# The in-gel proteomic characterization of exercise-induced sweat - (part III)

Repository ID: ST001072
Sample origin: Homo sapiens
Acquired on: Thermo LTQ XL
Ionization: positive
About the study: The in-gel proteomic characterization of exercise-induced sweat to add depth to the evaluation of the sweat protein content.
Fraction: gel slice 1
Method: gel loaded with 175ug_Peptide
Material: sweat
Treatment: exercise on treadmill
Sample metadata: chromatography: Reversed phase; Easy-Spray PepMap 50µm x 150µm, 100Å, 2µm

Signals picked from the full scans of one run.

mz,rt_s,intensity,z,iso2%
354.883,326,9.8e2,-,-
489.057,329,9.8e2,-,-
373.082,331,1.2e3,-,-
369.123,333,1.2e3,-,-
371.102,337,9.5e2,-,-
388.894,341,8.1e2,-,-
420.865,349,1.2e3,-,-
414.847,351,1.4e3,-,-
452.882,353,1.2e3,-,-
392.865,360,2.0e3,-,-
394.302,365,1.7e3,-,-
380.872,366,1.2e3,-,-
365.107,366,1.1e3,-,-
368.845,368,1.4e3,-,-
431.087,369,9.6e2,-,-
1521.894,372,1.4e3,-,-
401.985,372,1.4e3,-,-
1521.862,390,1.7e3,-,-
374.905,392,1.5e3,-,-
489.056,392,9.9e2,-,-
373.082,392,8.8e2,-,-
377.900,396,5.2e2,-,-
452.882,400,1.4e3,-,-
1521.901,403,1.1e3,-,-
379.830,405,4.7e2,-,-
475.380,417,1.5e3,1,-
357.074,419,5.0e2,-,-
373.082,425,9.4e2,-,-
431.087,425,7.6e2,-,-
366.141,425,4.8e2,-,-
360.152,426,5.7e2,-,-
406.133,428,5.2e3,1,-
437.128,428,8.3e2,-,-
384.152,428,5.3e2,-,-
527.160,430,1.2e3,-,-
371.317,430,7.7e2,-,-
552.192,430,6.9e2,-,-
1521.781,430,5.8e2,-,-
452.883,430,4.9e2,-,-
365.107,432,4.1e3,-,-
363.091,432,1.1e3,-,-
390.139,434,1.2e3,-,-
391.286,434,1.0e3,-,-
689.213,434,6.5e2,-,-
569.171,435,7.0e2,-,-
480.170,437,7.1e2,-,-
509.149,437,5.6e2,-,-
393.299,439,4.5e3,1,-
413.268,439,3.6e3,1,-
376.901,439,1.0e3,-,-
404.118,439,9.1e2,-,-
434.128,439,4.8e2,-,-
454.835,458,1.7e3,-,-
423.837,462,6.7e3,1,-
559.812,462,5.5e3,-,-
430.854,462,5.1e3,-,-
418.882,462,3.3e3,1,-
405.832,462,3.2e3,-,-
689.770,462,3.1e3,-,-
489.804,462,2.2e3,-,-
570.821,462,1.8e3,-,-
458.820,462,1.7e3,-,-
436.811,462,1.7e3,-,-
452.857,462,1.3e3,-,-
382.792,462,1.2e3,-,-
584.792,462,1.1e3,-,-
425.901,462,6.4e2,-,-
429.793,464,4.6e3,1,-
608.752,464,2.0e3,-,-
407.811,464,1.6e3,-,-
445.826,464,8.1e2,-,-
367.972,470,1.4e4,-,-
386.831,470,1.2e4,1,-
381.875,470,1.1e4,-,-
376.822,470,1.1e4,-,-
371.866,470,1.1e4,-,-
372.928,470,1.0e4,-,-
363.017,470,8.9e3,-,-
501.825,470,8.9e3,-,-
355.901,470,8.2e3,-,-
382.839,470,8.1e3,-,-
394.862,470,7.6e3,-,-
482.966,470,7.4e3,-,-
602.916,470,7.1e3,-,-
506.780,470,6.8e3,-,-
366.911,470,6.7e3,-,-
487.922,470,6.6e3,-,-
403.857,470,6.6e3,1,-
398.804,470,6.3e3,-,-
389.907,470,6.0e3,-,-
377.883,470,6.0e3,-,-
408.813,470,5.1e3,-,-
398.902,470,5.0e3,-,-
350.946,470,4.7e3,-,-
496.869,470,4.7e3,-,-
486.860,470,4.5e3,-,-
435.750,470,3.8e3,-,-
391.786,470,3.7e3,-,-
492.877,470,3.7e3,-,-
455.844,470,3.5e3,-,-
491.815,470,3.3e3,-,-
511.735,470,3.2e3,-,-
496.771,470,3.2e3,-,-
523.806,470,2.9e3,-,-
399.818,470,2.5e3,-,-
460.800,470,2.5e3,-,-
413.768,470,2.2e3,-,-
414.776,470,2.1e3,-,-
392.794,470,1.9e3,-,-
360.810,470,1.9e3,-,-
366.777,470,1.8e3,-,-
387.822,470,1.8e3,-,-
528.761,470,1.7e3,-,-
375.888,470,1.5e3,-,-
430.089,470,1.5e3,-,-
389.806,470,1.4e3,-,-
402.856,470,1.4e3,-,-
614.709,470,1.2e3,-,-
397.901,470,1.1e3,-,-
575.783,470,6.9e2,-,-
360.857,478,4.3e3,-,-
404.821,478,2.3e3,-,-
414.861,478,2.1e3,-,-
368.777,478,2.1e3,-,-
420.786,478,1.9e3,-,-
442.848,478,1.2e3,-,-
378.818,478,9.6e2,-,-
411.789,480,1.5e3,-,-
372.904,480,1.5e3,-,-
427.814,480,1.0e3,-,-
576.785,480,8.0e2,-,-
414.829,481,1.5e3,-,-
413.926,482,1.9e3,-,-
371.102,482,8.8e2,-,-
705.743,484,7.3e2,-,-
441.848,484,6.6e2,-,-
665.809,485,9.3e2,-,-
372.840,487,1.1e3,-,-
470.830,487,7.9e2,-,-
560.812,489,1.3e3,-,-
702.806,491,1.0e3,-,-
489.057,492,1.2e3,-,-
649.790,492,6.6e2,-,-
381.866,493,1.4e3,-,-
585.800,493,5.5e2,-,-
379.857,495,1.2e3,-,-
624.789,495,8.2e2,-,-
399.007,496,1.1e3,-,-
843.770,496,9.7e2,-,-
584.854,497,8.0e2,-,-
371.103,497,8.0e2,-,-
417.035,500,1.5e3,-,-
401.985,501,1.1e3,-,-
445.825,503,7.5e2,-,-
613.836,503,7.5e2,-,-
351.984,503,6.2e2,-,-
544.895,507,6.9e2,-,-
696.789,507,6.6e2,-,-
357.073,507,6.0e2,-,-
393.891,509,4.7e2,-,-
381.935,512,8.4e2,-,-
475.380,515,1.1e3,-,-
431.087,523,1.2e3,-,-
584.793,523,8.1e2,-,-
727.783,523,8.0e2,-,-
585.914,523,7.6e2,-,-
620.828,532,6.8e2,-,-
691.815,532,6.7e2,-,-
482.856,532,6.4e2,-,-
352.968,532,5.7e2,-,-
582.858,539,5.8e2,-,-
670.859,544,8.5e2,-,-
769.769,544,7.7e2,-,-
446.868,544,5.0e2,-,-
446.885,549,7.4e2,-,-
373.969,556,9.9e2,-,-
408.919,556,6.1e2,-,-
861.782,556,5.9e2,-,-
603.805,556,5.7e2,-,-
360.866,556,4.7e2,-,-
724.813,564,8.9e2,-,-
597.853,564,4.1e2,-,-
799.790,568,9.2e2,-,-
369.123,568,8.7e2,-,-
527.839,568,6.3e2,-,-
533.811,568,5.8e2,-,-
706.846,568,5.5e2,-,-
414.271,568,5.5e2,-,-
663.799,568,4.8e2,-,-
447.883,574,7.6e2,-,-
568.887,574,5.6e2,-,-
853.789,574,4.9e2,-,-
488.872,574,4.4e2,-,-
500.815,581,6.9e2,-,-
574.852,581,6.9e2,-,-
749.783,586,6.2e2,-,-
618.833,586,6.2e2,-,-
778.787,586,5.5e2,-,-
606.795,586,5.4e2,-,-
578.839,593,9.3e2,-,-
577.849,593,7.0e2,-,-
732.781,593,6.6e2,-,-
586.858,593,4.9e2,-,-
663.814,602,1.0e3,-,-
732.754,602,8.3e2,-,-
358.878,602,7.9e2,-,-
393.891,602,5.6e2,-,-
460.953,602,5.5e2,-,-
861.780,610,1.1e3,-,-
624.790,610,9.7e2,-,-
722.776,610,9.2e2,-,-
872.752,610,6.4e2,-,-
412.872,610,6.1e2,-,-
460.872,610,5.7e2,-,-
544.867,610,5.5e2,-,-
478.881,610,4.8e2,-,-
602.796,617,1.7e3,-,-
513.813,617,8.0e2,-,-
465.842,617,7.7e2,-,-
577.902,617,4.4e2,-,-
843.770,621,1.5e3,-,-
369.860,621,9.5e2,-,-
610.750,621,8.3e2,-,-
380.885,621,7.0e2,-,-
723.829,621,6.2e2,-,-
729.789,621,5.4e2,-,-
420.993,627,1.4e3,-,-
477.862,627,1.0e3,-,-
411.947,627,8.3e2,-,-
835.762,627,6.5e2,-,-
402.983,627,4.6e2,-,-
743.795,631,9.8e2,-,-
1004.705,631,8.9e2,-,-
797.798,631,8.4e2,-,-
521.869,631,7.0e2,-,-
585.914,631,6.6e2,-,-
401.887,631,6.4e2,-,-
466.825,631,5.4e2,-,-
510.790,631,5.0e2,-,-
711.772,639,2.4e3,-,-
620.806,639,1.1e3,-,-
394.865,639,8.7e2,-,-
968.800,639,8.4e2,-,-
418.882,639,8.2e2,-,-
502.858,639,7.1e2,-,-
582.858,639,6.6e2,-,-
441.866,639,5.9e2,-,-
434.907,648,3.6e3,-,-
782.780,648,1.4e3,-,-
373.885,648,1.4e3,-,-
1010.722,648,1.3e3,-,-
360.865,648,1.0e3,-,-
797.758,648,7.8e2,-,-
766.808,648,7.7e2,-,-
571.806,648,6.2e2,-,-
576.827,648,6.0e2,-,-
515.828,648,5.3e2,-,-
760.763,648,5.0e2,-,-
507.821,653,2.4e3,-,-
470.874,653,2.3e3,-,-
605.842,653,1.5e3,-,-
575.796,653,1.5e3,-,-
782.694,653,1.3e3,-,-
637.779,653,1.2e3,-,-
384.896,653,1.1e3,-,-
603.827,653,9.8e2,-,-
530.837,653,8.8e2,-,-
488.808,653,8.3e2,-,-
358.842,653,8.1e2,-,-
738.771,661,4.4e3,-,-
607.780,661,1.3e3,-,-
483.847,661,1.2e3,-,-
724.823,661,1.2e3,-,-
450.875,661,1.1e3,-,-
613.808,661,7.6e2,-,-
415.865,661,6.3e2,-,-
416.902,665,3.7e3,-,-
619.823,665,2.3e3,-,-
368.876,665,1.6e3,-,-
594.809,665,1.3e3,-,-
623.791,665,1.0e3,-,-
725.807,665,1.0e3,-,-
902.714,665,9.7e2,-,-
485.863,665,8.7e2,-,-
486.847,665,8.5e2,-,-
884.702,665,8.4e2,-,-
394.920,665,6.6e2,-,-
457.873,673,4.1e3,-,-
487.824,673,3.4e3,-,-
642.811,673,1.5e3,-,-
785.764,673,1.3e3,-,-
643.796,673,1.1e3,-,-
366.886,673,1.0e3,-,-
691.836,673,9.7e2,-,-
915.701,673,7.8e2,-,-
448.878,682,6.8e3,-,-
625.786,682,6.0e3,-,-
506.837,682,3.1e3,-,-
547.844,682,2.2e3,-,-
649.789,682,2.1e3,-,-
417.886,682,1.4e3,-,-
604.811,682,8.2e2,-,-
548.900,682,8.0e2,-,-
360.907,682,7.8e2,-,-
608.753,682,6.6e2,-,-
514.844,682,6.5e2,-,-
439.868,691,9.4e3,-,-
535.850,691,6.4e3,-,-
874.746,691,2.7e3,-,-
850.786,691,1.6e3,-,-
375.880,691,1.1e3,-,-
553.855,700,9.7e3,-,-
761.760,700,4.9e3,-,-
376.888,700,2.6e3,-,-
555.837,700,2.4e3,-,-
484.854,700,1.9e3,-,-
440.870,709,9.7e3,-,-
557.832,709,6.7e3,-,-
763.798,709,4.3e3,-,-
627.824,709,3.3e3,-,-
570.828,709,2.8e3,-,-
709.817,718,5.7e3,-,-
606.773,718,4.3e3,-,-
859.781,718,3.6e3,-,-
595.863,718,2.8e3,-,-
857.741,718,2.7e3,-,-
772.770,718,2.4e3,-,-
442.908,725,5.3e3,-,-
600.865,725,4.6e3,-,-
587.855,725,4.2e3,-,-
425.959,725,4.0e3,-,-
615.831,725,3.5e3,-,-
825.806,725,3.2e3,-,-
472.905,725,3.1e3,-,-
421.862,725,2.9e3,-,-
765.748,725,2.5e3,-,-
478.879,725,1.8e3,-,-
578.845,734,7.3e3,-,-
866.759,734,2.8e3,-,-
408.920,734,2.8e3,-,-
598.870,739,6.0e3,-,-
1011.722,739,6.0e3,-,-
454.902,739,5.5e3,-,-
787.749,739,3.8e3,-,-
845.792,739,3.5e3,-,-
661.823,739,3.2e3,-,-
575.848,742,7.5e3,-,-
360.915,742,6.8e3,-,-
705.802,742,5.8e3,-,-
698.829,742,5.5e3,-,-
425.901,742,5.3e3,-,-
897.735,742,5.2e3,-,-
693.807,742,4.9e3,-,-
525.848,742,3.9e3,-,-
592.819,742,3.3e3,-,-
596.844,742,3.3e3,-,-
709.842,742,3.1e3,-,-
751.805,742,3.0e3,-,-
702.865,744,1.1e4,-,-
515.892,744,5.3e3,-,-
718.836,744,4.9e3,-,-
662.814,744,4.6e3,-,-
829.783,744,4.3e3,-,-
1014.726,747,5.9e3,1,-
862.829,747,3.5e3,-,-
379.917,749,1.2e4,-,-
394.905,749,1.1e4,-,-
566.889,749,1.0e4,-,-
586.876,749,8.9e3,-,-
838.840,749,7.7e3,-,-
421.004,749,5.9e3,-,-
664.853,749,5.7e3,-,-
716.835,749,5.3e3,-,-
410.914,749,4.9e3,-,-
1370.709,749,4.5e3,-,-
904.754,749,4.5e3,-,-
1080.752,749,4.4e3,-,-
430.854,749,4.3e3,-,-
756.802,749,4.0e3,-,-
630.784,749,3.2e3,-,-
431.918,750,1.3e4,-,-
352.898,750,1.1e4,-,-
852.810,750,1.0e4,-,-
836.800,750,9.5e3,-,-
700.826,750,8.3e3,-,-
816.847,750,6.2e3,-,-
689.830,750,5.1e3,-,-
357.068,750,4.4e3,-,-
978.754,752,1.7e4,-,-
781.826,752,1.3e4,-,-
985.825,752,9.0e3,-,-
706.803,752,8.7e3,-,-
963.786,752,7.0e3,-,-
1250.705,752,7.0e3,-,-
850.834,752,6.7e3,-,-
988.786,752,6.2e3,-,-
974.815,752,5.6e3,-,-
727.784,752,4.5e3,-,-
545.897,752,4.3e3,-,-
864.765,752,4.1e3,-,-
